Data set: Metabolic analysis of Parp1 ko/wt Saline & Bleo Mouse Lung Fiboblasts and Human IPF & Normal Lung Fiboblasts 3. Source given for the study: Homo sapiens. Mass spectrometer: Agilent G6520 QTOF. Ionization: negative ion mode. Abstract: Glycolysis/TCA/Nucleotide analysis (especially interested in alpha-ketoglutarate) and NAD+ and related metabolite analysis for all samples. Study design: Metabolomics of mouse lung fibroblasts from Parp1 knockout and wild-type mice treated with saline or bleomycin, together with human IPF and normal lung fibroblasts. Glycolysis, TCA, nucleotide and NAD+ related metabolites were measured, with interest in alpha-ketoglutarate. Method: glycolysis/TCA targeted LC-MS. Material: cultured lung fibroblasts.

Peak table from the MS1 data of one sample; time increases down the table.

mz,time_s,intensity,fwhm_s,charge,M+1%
228.000,443,6.4e2,9,-,-
118.971,443,6.1e2,13,-,-
177.038,443,5.9e2,8,-,-
239.078,444,1.0e3,10,-,-
113.021,444,8.5e2,13,-,-
305.015,444,7.6e2,10,-,-
1009.032,444,5.9e2,24,-,-
208.071,445,1.2e3,8,-,-
357.219,445,7.8e2,12,-,-
684.604,445,7.3e2,21,-,-
171.009,446,1.7e3,66,-,-
329.192,448,1.5e3,14,-,-
209.069,448,6.6e2,25,-,-
269.246,449,1.0e3,30,-,-
183.002,449,7.8e2,9,-,-
185.151,449,6.3e2,18,-,-
173.114,450,9.6e2,21,-,-
483.167,451,6.6e2,34,-,-
684.596,453,7.5e2,9,-,-
311.170,453,6.9e2,16,-,-
225.079,453,6.5e2,13,-,-
263.053,454,9.2e2,15,-,-
347.006,454,8.2e2,18,-,-
177.042,454,7.9e2,19,-,-
359.079,454,7.6e2,6,-,-
294.071,454,7.1e2,14,-,-
128.033,455,1.6e3,11,-,-
171.009,455,1.4e3,20,-,-
345.013,455,5.8e2,8,-,-
208.069,456,1.0e3,7,-,-
235.181,456,7.8e2,7,-,-
593.982,456,5.8e2,9,-,-
305.019,457,1.1e3,11,-,-
387.021,457,8.5e2,5,-,-
282.250,457,7.8e2,4,-,-
305.246,457,6.9e2,14,-,-
223.020,457,6.9e2,13,-,-
1034.995,457,6.3e2,37,-,-
199.168,458,8.8e2,46,-,-
152.935,458,7.4e2,25,-,-
242.013,458,7.3e2,13,-,-
239.077,459,7.0e2,19,-,-
181.007,459,6.2e2,20,-,-
284.267,460,1.6e3,48,-,-
248.043,460,1.1e3,14,-,-
174.992,461,8.5e2,45,-,-
271.085,462,6.9e2,15,-,-
271.088,463,7.8e2,44,-,-
250.144,463,6.6e2,6,-,-
469.943,464,8.0e2,61,-,-
248.044,464,7.2e2,11,-,-
389.194,465,8.2e2,9,-,-
858.977,465,6.4e2,62,-,-
121.030,466,1.4e3,12,-,-
684.596,466,6.8e2,11,-,-
311.170,466,6.2e2,8,-,-
289.101,467,1.6e3,30,-,-
151.041,467,1.2e3,30,-,-
279.232,467,7.8e2,30,-,-
293.176,467,7.0e2,15,-,-
359.080,468,8.2e2,7,-,-
177.038,468,7.3e2,5,-,-
199.168,469,8.7e2,52,-,-
1036.067,469,6.1e2,84,-,-
211.063,470,8.0e2,21,-,-
142.020,470,6.5e2,25,-,-
225.084,470,6.0e2,6,-,-
1152.708,471,1.0e3,29,1,52
298.999,471,8.2e2,31,-,-
969.010,472,6.6e2,7,-,-
242.172,472,6.4e2,8,-,-
1034.990,472,6.4e2,20,-,-
593.979,473,6.9e2,58,-,-
941.002,474,1.6e3,129,-,-
693.970,474,1.1e3,218,-,-
183.004,474,1.0e3,29,-,-
796.021,474,9.2e2,45,-,-
223.018,474,8.0e2,13,-,-
174.988,474,7.2e2,13,-,-
994.029,474,6.8e2,19,-,-
265.145,474,6.3e2,42,-,-
151.044,475,1.2e3,25,-,-
136.032,475,1.1e3,14,-,-
269.245,475,9.2e2,10,-,-
201.035,475,8.0e2,34,-,-
263.052,475,7.8e2,12,-,-
757.981,475,6.8e2,21,-,-
1176.242,475,6.7e2,7,-,-
347.082,475,5.9e2,18,-,-
1151.704,476,1.5e3,26,-,-
292.070,476,1.3e3,20,-,-
305.020,476,1.0e3,10,-,-
469.365,476,7.6e2,6,-,-
209.073,476,6.4e2,8,-,-
173.116,477,1.2e3,26,-,-
235.178,477,9.9e2,9,-,-
249.970,477,6.8e2,6,-,-
579.389,477,6.0e2,20,-,-
351.029,478,1.6e3,20,-,-
199.132,478,7.3e2,16,-,-
246.130,478,6.9e2,17,-,-
150.933,479,8.2e2,37,-,-
1051.070,479,6.5e2,20,-,-
340.994,480,6.4e2,14,-,-
351.034,481,1.3e3,6,-,-
499.286,481,7.4e2,12,-,-
481.964,482,6.9e2,97,-,-
1005.013,482,6.8e2,22,-,-
138.022,482,6.4e2,21,-,-
127.088,483,1.2e3,12,-,-
1050.058,484,1.6e3,24,-,-
340.987,484,6.0e2,10,-,-
209.066,484,5.8e2,9,-,-
299.004,485,7.7e2,9,-,-
383.039,485,6.8e2,23,-,-
984.999,485,6.2e2,9,-,-
243.173,486,9.7e2,10,-,-
168.097,486,7.0e2,9,-,-
383.042,486,6.5e2,16,-,-
616.231,487,1.7e3,10,1,50
233.097,487,1.3e3,7,-,-
154.946,487,1.2e3,69,-,-
365.069,487,1.1e3,21,-,-
173.113,487,7.1e2,11,-,-
203.082,487,6.8e2,13,-,-
228.123,487,6.7e2,12,-,-
1010.022,487,6.2e2,47,-,-
386.101,488,1.6e3,9,-,-
331.189,488,1.2e3,22,-,-
715.972,488,1.1e3,171,-,-
168.100,488,8.8e2,13,-,-
617.257,488,8.4e2,7,-,-
303.230,490,1.0e3,11,-,-
392.182,490,9.9e2,12,-,-
583.848,490,6.5e2,7,-,-
381.037,492,9.1e2,8,-,-
757.981,492,7.3e2,28,-,-
884.005,492,7.0e2,94,-,-
333.092,493,1.4e3,18,-,-
659.337,493,1.3e3,10,-,-
187.060,494,1.3e3,14,-,-
659.329,494,1.0e3,14,-,-
316.198,494,8.7e2,10,-,-
824.566,495,9.1e2,11,-,-
864.575,495,7.4e2,18,-,-
862.559,495,7.0e2,16,1,73
233.110,496,1.2e3,7,-,-
152.936,496,7.1e2,21,-,-
425.148,496,6.3e2,10,-,-
270.208,497,1.6e3,19,-,-
823.562,497,1.0e3,15,-,-
416.221,497,9.4e2,8,-,-
271.208,497,8.4e2,9,-,-
208.071,498,1.4e3,62,-,-
824.575,498,7.6e2,12,-,-
821.550,498,6.6e2,11,-,-
185.117,499,1.2e3,16,-,-
189.124,499,7.8e2,12,-,-
215.163,499,7.2e2,15,-,-
822.557,500,1.7e3,20,-,-
121.032,501,1.4e3,150,-,-
159.102,502,1.7e3,21,-,-
794.531,502,1.6e3,18,-,-
820.543,502,1.4e3,22,-,-
269.246,502,9.7e2,23,-,-
176.986,502,9.3e2,7,-,-
815.547,502,6.8e2,6,-,-
174.063,502,6.4e2,8,-,-
999.014,503,9.6e2,113,-,-
828.987,503,8.5e2,86,-,-
242.078,503,7.4e2,8,-,-
340.992,503,6.1e2,10,-,-
229.148,504,1.5e3,9,-,-
1010.016,504,6.4e2,7,-,-
142.021,504,6.0e2,11,-,-
822.546,505,1.4e3,10,-,-
235.179,505,1.4e3,37,-,-
792.517,505,5.8e2,13,-,-
284.265,506,1.3e3,8,-,-
832.510,506,1.3e3,17,1,62
303.231,506,1.1e3,31,-,-
1036.054,506,8.8e2,16,-,-
897.017,507,1.4e3,10,-,-
347.011,507,9.3e2,9,-,-
796.015,507,9.1e2,19,-,-
357.929,507,8.8e2,53,-,-
387.018,507,8.7e2,22,-,-
223.020,507,8.2e2,20,-,-
279.232,507,8.1e2,45,-,-
113.020,507,8.0e2,6,-,-
1034.993,507,7.8e2,22,-,-
999.021,507,7.5e2,10,-,-
1005.017,507,6.6e2,10,-,-
345.010,507,6.6e2,17,-,-
994.027,507,6.4e2,51,-,-
840.006,507,6.0e2,44,-,-
138.019,507,5.8e2,8,-,-
481.966,507,5.8e2,7,-,-
795.536,508,1.0e3,16,-,-
165.980,508,8.2e2,23,-,-
